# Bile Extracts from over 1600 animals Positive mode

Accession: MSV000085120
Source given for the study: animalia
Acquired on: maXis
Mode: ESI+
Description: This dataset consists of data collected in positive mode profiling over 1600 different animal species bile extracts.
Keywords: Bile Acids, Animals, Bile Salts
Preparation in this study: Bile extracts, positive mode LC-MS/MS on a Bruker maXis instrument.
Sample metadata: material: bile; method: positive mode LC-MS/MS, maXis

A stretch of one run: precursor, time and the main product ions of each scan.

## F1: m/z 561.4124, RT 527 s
561.4113 100
559.5209 3
559.4258 11
559.2830 2
558.5445 2
558.4217 2
546.3096 2
544.4419 2
333.2076 5
333.1787 3
320.8744 2
293.1403 2
279.1574 4
278.1342 2
277.1335 5
275.1272 4
275.0106 2
265.1357 3
265.1071 2
262.2539 4
261.1529 2
249.2202 2
249.1033 6
233.0911 2
226.1151 2
218.9203 3
184.8885 3
181.0482 2
160.9682 2
158.9678 2
150.1387 2

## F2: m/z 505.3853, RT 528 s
505.3798 10
250.1502 17
249.1456 100
217.1190 4

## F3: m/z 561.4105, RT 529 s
561.4118 100
559.5236 2
559.4724 3
559.4265 4
559.4031 3
503.3566 2
499.3746 1
387.0638 1
369.3185 1
333.2079 1
306.1687 2
280.1637 1
279.1482 2
277.1321 6
276.1322 1
275.1733 1
275.1168 2
264.1526 1
262.2549 1
261.1157 1
249.1119 4
231.0935 1
211.0952 1
209.1246 2
200.9412 1
158.9689 1
153.0546 1
121.1048 1
95.0903 1

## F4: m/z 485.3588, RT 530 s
485.3581 51
483.3841 3
421.2316 2
226.9494 4
203.0920 2
202.0981 5
201.0895 100
184.8643 3
95.0521 2

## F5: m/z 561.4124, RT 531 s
561.4086 100
559.4919 2
559.4070 5
543.4464 1
491.3701 1
429.3222 1
365.8067 1
333.2089 1
305.1613 1
277.1437 2
277.1000 1
276.1277 1
275.1554 3
275.1230 10
275.0804 1
265.1399 1
261.1459 1
249.1064 2
249.0717 1
242.8496 1
158.9609 1
143.0862 1

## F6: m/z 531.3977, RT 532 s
529.5033 4
529.4656 6
529.4167 5
529.3602 8
529.2880 5
471.3745 3
345.1857 4
299.2095 3
275.1701 3
275.1344 3
273.1989 4
262.2435 3
251.1284 4
250.1544 11
250.1191 4
249.1443 100
247.1305 9
245.1428 3
242.1835 3
235.1302 4
234.1182 10
233.1167 68
227.9622 3
226.9527 7
219.0991 7
217.1120 3
200.9549 9
190.9204 4
176.0649 4
163.0862 3
158.9690 12
126.0151 3
105.0005 12
104.9765 4

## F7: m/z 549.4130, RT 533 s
549.4097 100
547.4249 6
547.3581 2
547.3007 1
546.4028 2
506.4136 1
486.3758 1
479.3574 1
435.3593 1
357.2578 1
357.2134 1
354.1725 1
313.1787 19
313.0742 1
312.1801 1
307.2484 1
291.1806 2
291.1490 1
266.1458 1
265.1497 2
265.1060 1
263.1707 2
263.1151 1
262.1456 1
261.1520 1
250.2580 1
243.8544 1
238.2676 1
223.0906 1
216.9183 1
216.8800 1
197.0583 1
171.0352 1
158.9718 1
119.0798 1
109.0620 1

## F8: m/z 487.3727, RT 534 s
487.3730 100
485.3643 8
484.4805 2
457.3569 4
456.3492 14
455.3486 55
447.3239 3
429.3226 4
421.2335 6
360.8543 2
358.2720 2
216.9251 7
207.1405 4
204.1567 2
203.1065 3
201.0901 7
174.1371 3
97.1017 2

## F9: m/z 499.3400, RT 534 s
499.3356 100
497.4080 10
496.5057 5
484.4750 5
429.3151 13
339.9976 5
244.1377 9
243.1295 35
233.0889 6
226.9511 9
172.0359 5
158.9673 17
101.0669 5
99.0444 5

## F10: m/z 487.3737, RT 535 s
487.3694 100
485.3441 10
484.3943 4
484.2884 5
457.3534 9
456.3548 26
455.3491 82
455.3050 34
455.2055 6
448.3171 5
447.3334 9
421.2212 11
399.1157 5
378.3316 4
321.1463 7
221.0470 5
216.9220 9
201.0880 7
162.0538 6
161.0874 5
158.9575 7

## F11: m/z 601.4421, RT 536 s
601.4390 15
599.4222 3
319.1761 3
318.1739 18
317.1702 100
316.1615 2
315.1546 9

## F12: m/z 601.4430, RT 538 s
601.4413 12
319.1797 4
318.1741 21
317.1706 100
315.1525 5

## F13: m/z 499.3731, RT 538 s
499.3737 63
497.3689 5
331.1644 3
243.1339 3
226.9544 8
217.1145 8
216.1042 13
215.1042 100
215.0324 3
201.0873 5
184.8869 3
175.1103 4
174.1310 3
158.9641 14
147.1165 7
133.1003 5
119.0893 4
105.0838 3
105.0695 4
105.0568 3
101.0708 3

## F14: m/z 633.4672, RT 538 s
633.4650 100
631.4526 39
631.3659 7
631.3116 2
630.4337 8
601.4371 2
569.3832 2
499.3694 2
477.3576 5
447.3207 3
421.2377 3
412.3639 3
351.1996 3
350.1966 5
349.1986 36
349.1565 10
349.0939 3
348.1848 5
347.2111 5
347.1736 8
345.2025 3
335.2186 3
334.1838 3
333.1682 6
321.1615 4
320.1888 3
319.2031 3
319.1481 7
317.1762 5
226.9480 13
219.0592 4
212.1078 2
211.0901 25
209.0887 4
184.0648 3
158.9661 12

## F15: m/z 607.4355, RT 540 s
607.4348 42
605.4395 100
605.3119 6
605.1622 4
604.4586 11
604.3871 4
550.3126 3
549.3788 4
538.4086 4
354.2466 3
349.2405 6
336.9325 5
333.1544 5
323.1466 4
321.1380 6
320.1899 6
319.1930 6
319.1552 6
307.1927 6
284.2645 3
283.2560 21
249.1594 3
247.1183 3
239.0938 5
235.1389 4
234.1242 4
226.9412 3
218.9162 4
216.9145 7
211.0952 6
200.9544 44
196.0996 3
185.0652 4
159.1253 5
158.9677 4
95.0861 5

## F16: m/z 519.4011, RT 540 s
519.4002 29
517.4348 17
517.3748 21
280.2682 6
264.2717 7
263.2729 4
250.1504 9
249.1445 100
244.8378 3
233.1174 23
233.0544 4
232.0758 4
216.9250 5
190.0450 3
176.0812 3
135.1135 3

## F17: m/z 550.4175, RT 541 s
550.4112 100
548.4330 10
548.3913 5
548.2632 4
547.4299 11
518.3975 2
517.3828 3
476.3886 4
475.3659 2
313.1762 3
276.8667 2
265.1465 4
235.1300 14
234.1216 3
233.1139 8
226.1130 7
225.1078 12
223.1359 12
221.9204 2
218.9200 7
216.9296 4
209.1110 3
162.0302 3
153.0480 2

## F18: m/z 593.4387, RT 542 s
593.4374 100
591.4545 42
591.3996 20
591.3339 5
590.4573 9
575.3887 5
457.2916 4
411.3536 7
393.2745 4
335.1896 8
334.2060 33
333.2054 24
279.1463 9
262.9399 6
260.9550 5
249.2147 4
225.1085 23
218.9081 5
201.1537 5
200.9540 10
184.8968 4
135.0003 6

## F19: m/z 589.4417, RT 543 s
589.4398 31
587.5370 3
587.4547 9
587.4101 6
587.3534 3
437.3235 2
335.1849 2
334.2069 24
333.2027 100
333.0876 2
331.1669 3
319.1853 2
307.1779 3
306.1804 3
306.1404 2
305.1712 16
303.1540 4
279.1642 6
264.2712 5
226.9438 2
216.9138 2
200.9508 3
184.8869 2

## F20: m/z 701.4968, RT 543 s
701.4915 100
699.5131 15
699.4000 5
698.5178 3
698.4736 4
645.4467 5
645.3946 3
633.4183 3
631.5182 2
631.4290 3
429.2172 2
422.2344 2
421.2201 3
419.2475 5
419.1920 3
418.2250 9
417.2238 35
417.1335 3
416.2193 3
415.2095 9
383.3415 3
379.3236 2
365.1394 3
318.1815 2
317.1696 2
298.0084 2
279.1519 2
243.1389 3
233.0725 3
232.9169 2
226.9527 22
200.9511 6
185.0727 2
184.0752 12
158.9592 3
135.0031 3

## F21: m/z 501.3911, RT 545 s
501.3848 100
499.5220 8
499.4209 7
499.3586 9
499.3232 8
314.2304 6
252.8818 6
252.8654 5
234.9496 6
228.9652 6
226.9496 28
226.9040 6
217.1205 7
184.8883 12
158.9642 35

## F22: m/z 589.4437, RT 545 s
589.4387 35
587.4783 6
587.4231 10
336.2035 2
335.2076 4
335.1227 2
334.2075 21
333.2021 100
331.1858 4
307.1891 3
307.1632 2
306.1760 6
305.1723 41
301.1465 3
279.1569 7
277.1339 3
264.2690 2
226.9453 2
200.9467 4

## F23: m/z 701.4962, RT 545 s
701.4949 100
699.4754 27
699.3773 4
697.4885 5
669.4792 4
645.4701 4
645.4238 4
634.4531 5
632.4464 5
631.4148 6
419.2330 5
419.2057 5
418.2763 4
418.2263 21
417.2256 75
417.0308 4
416.2159 3
415.2080 13
401.2363 7
399.2488 5
387.2080 3
377.2303 4
362.9268 5
317.1642 4
294.9160 3
289.1000 9
285.1366 3
261.1521 4
243.1262 3
233.1066 3
226.9551 27
200.9544 5
184.0711 23
176.0702 3
174.0544 3
158.9654 12

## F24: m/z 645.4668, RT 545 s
645.4711 100
643.4593 31
642.4836 6
642.4282 4
624.5605 5
585.3912 4
584.4957 4
578.4635 5
577.4344 4
576.4857 5
443.3340 6
390.2520 4
365.1913 5
363.2224 8
363.1761 7
362.2135 7
361.1911 11
359.1987 8
349.2032 10
345.1655 5
334.1772 12
333.1673 88
332.1492 4
332.1040 3
331.1497 14
331.0832 6
317.1804 6
315.1844 4
315.1586 4
305.1744 4
265.1486 3
263.1400 4
233.0730 19
233.0468 4
226.9335 3
216.9193 5

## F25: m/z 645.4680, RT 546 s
645.4703 100
643.4786 19
643.4479 20
643.3845 6
577.4449 2
575.4406 3
390.2275 3
389.2305 6
385.2276 4
363.2179 8
362.2025 5
361.2332 4
361.1927 9
361.0803 3
359.1845 7
349.1934 6
335.1920 4
335.1689 4
334.1799 6
334.1490 3
334.1214 3
333.1677 55
332.1555 4
331.1470 17
317.1483 4
315.1838 4
307.1462 3
279.1124 2
265.1162 2
257.1620 3
242.8526 3
233.0794 11
216.9235 4
200.9546 4
177.0541 3
128.9631 2

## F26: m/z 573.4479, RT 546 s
573.4446 28
571.4553 3
571.3946 3
291.1530 15
291.1207 3
289.1813 4
263.1494 3
262.1493 22
261.1456 100

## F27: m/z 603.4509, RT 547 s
603.4575 66
601.5131 6
601.4331 39
600.4809 4
600.4286 6
559.4648 4
545.3871 7
533.4146 6
412.3624 6
411.3504 6
399.9884 4
356.0667 3
347.2086 6
345.2156 10
345.1653 3
333.2039 3
321.2417 5
321.2002 9
320.1833 25
320.1456 5
319.1915 73
319.1432 16
319.0866 5
318.1796 22
317.1687 100
317.1083 7
301.1784 5
291.1487 10
275.1483 4
273.1855 3
270.9701 9
249.1490 4
249.1143 4
216.9202 8
181.0804 5
158.9627 9

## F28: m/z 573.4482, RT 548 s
573.4531 23
291.1565 5
289.1695 2
262.1488 15
261.1467 100

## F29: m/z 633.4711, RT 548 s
633.4751 100
631.4460 46
631.3391 6
630.4185 11
630.3281 5
599.4719 6
577.4599 6
563.4057 4
500.3735 4
499.3842 6
362.9319 4
350.1997 10
349.1983 70
348.1836 13
347.1856 41
347.1140 5
345.2025 6
321.1603 10
321.1237 6
319.1885 4
319.1436 4
318.1779 10
318.1411 4
317.1756 13
315.1583 13
303.1535 4
291.1381 4
281.1320 6
279.1609 8
249.1430 8
226.9526 27
211.2032 4
209.1168 5
200.9529 6
158.9665 10
158.9445 4

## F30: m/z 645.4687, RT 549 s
645.4700 100
643.6945 2
643.5807 2
643.4334 71
643.2861 8
643.2417 2
642.4521 4
587.4065 2
421.3360 2
391.2565 2
389.2340 4
377.1581 2
365.1289 3
363.1986 6
362.1985 2
361.2339 2
361.1992 3
359.2242 2
359.1792 3
349.2069 3
345.1925 3
345.1566 3
335.1851 2
334.1745 6
333.1664 28
333.0882 2
332.1406 2
331.1539 7
317.1549 3
315.1501 2
247.0874 2
234.0746 4
233.0754 44
232.9901 2
216.9204 2
190.9051 2

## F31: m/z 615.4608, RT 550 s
613.4886 11
613.4387 15
613.3785 4
612.5870 3
549.4073 4
547.4899 6
546.4857 16
546.4128 6
545.4082 7
421.2165 4
357.2029 5
335.2153 3
334.2065 7
333.2050 95
333.1125 5
332.1964 4
331.1857 24
318.1735 15
318.1243 5
317.1734 100
316.1442 4
315.1565 6
307.1842 11
307.1399 5
305.1750 10
301.1435 15
300.1555 6
277.1337 6
226.9441 10
218.9248 9
216.9273 6
193.1200 4
177.0850 4
149.0940 4
137.1014 4
101.0300 3

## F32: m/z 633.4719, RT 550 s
633.4733 100
631.4637 50
631.3542 7
630.4807 5
630.4174 7
585.5537 3
573.3950 3
569.4116 3
445.3811 3
422.2112 3
377.2200 4
363.3141 3
350.1892 8
349.2012 47
348.1830 11
348.1293 3
347.2166 13
346.2050 4
333.1634 3
331.1922 3
323.1592 3
321.1684 6
318.1716 7
317.1750 13
317.1393 5
309.1924 4
262.1545 3
249.1449 6
228.9498 3
226.9563 22
219.0610 7
218.9230 3
216.9270 3
216.9107 3
158.9663 13
140.0422 3

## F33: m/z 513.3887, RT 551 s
513.3880 77
511.4179 2
510.4044 2
259.1676 4
259.1313 3
250.2465 2
249.1196 2
215.1126 3
203.0996 3
202.0941 13
201.0864 100
161.0976 2
111.0513 2

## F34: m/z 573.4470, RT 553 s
571.4554 8
571.4014 10
571.2808 3
548.3503 3
533.3044 3
515.4085 4
507.3971 3
401.3563 4
317.2326 3
317.1944 3
317.1668 6
315.1644 4
301.1876 4
291.1786 7
289.1765 8
275.1595 6
274.1515 6
273.1461 3
264.1362 4
263.1638 4
263.1275 12
262.1445 19
261.1442 100
261.0919 3
259.1315 6
221.1355 5
216.1295 3
191.1043 3

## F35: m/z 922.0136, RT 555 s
922.0099 100
919.7103 4
919.6360 16
919.5840 12
918.6642 7
917.6464 7
917.5967 7
885.6390 4
782.5516 6
780.5595 4
633.3496 4
598.4688 4
421.2119 6
336.9716 4
327.1384 5
297.2493 6
275.0649 4
226.9530 6
218.8995 5
216.9170 6
184.0747 5
158.9621 7

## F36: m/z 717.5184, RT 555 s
717.5271 100
715.6320 8
715.5082 69
714.5240 22
713.5434 7
700.5610 5
649.4993 6
646.4544 8
541.3932 7
436.2523 8
435.2647 42
434.2576 21
433.2548 43
433.1874 8
432.2781 9
432.2483 6
431.2061 5
417.2687 9
417.2331 6
407.2430 11
405.2136 15
404.2531 10
403.2299 31
403.0609 8
402.2014 6
401.2321 11
385.3030 6
379.2325 7
333.2115 7
317.1630 6
281.1410 14
226.9487 6
158.9534 6
153.0918 5
113.1020 5
97.0612 6

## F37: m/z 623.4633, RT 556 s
623.4630 29
621.9286 10
621.8707 5
621.4606 13
621.3777 3
620.4619 5
558.0087 9
541.0054 6
539.9991 21
478.9733 3
477.9996 7
477.9640 4
476.0038 4
475.9603 3
455.9939 7
421.2175 2
415.9709 3
413.9774 5
396.3718 7
395.3654 11
395.3161 6
393.9702 7
315.1696 4
315.1438 3
291.9384 3
290.9367 3
289.9507 3
255.1978 3
226.9535 3
213.1027 3
212.0942 8
211.0931 100
204.9684 3
159.1094 6
158.9654 3
145.0964 3

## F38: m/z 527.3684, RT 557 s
527.3715 31
525.4400 3
525.3928 3
442.3905 2
268.3017 2
250.2572 4
245.1461 3
244.1384 16
243.1353 100
243.0496 4
199.0820 2

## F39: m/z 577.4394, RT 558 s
577.4385 100
575.4619 7
575.4190 9
575.3777 4
575.3153 1
574.5069 2
574.4498 3
574.4125 2
385.3088 2
325.9008 1
297.1429 2
292.1956 3
292.1585 3
292.1217 2
291.1920 26
291.1631 14
289.1784 1
271.0943 1
265.1374 2
263.1616 4
262.2463 1
261.1372 1
225.1107 9
197.0790 2
184.8881 2

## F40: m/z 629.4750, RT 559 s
629.4728 18
627.4653 5
627.4277 3
345.2010 4
333.2025 3
318.1747 17
317.1716 100
315.1544 9
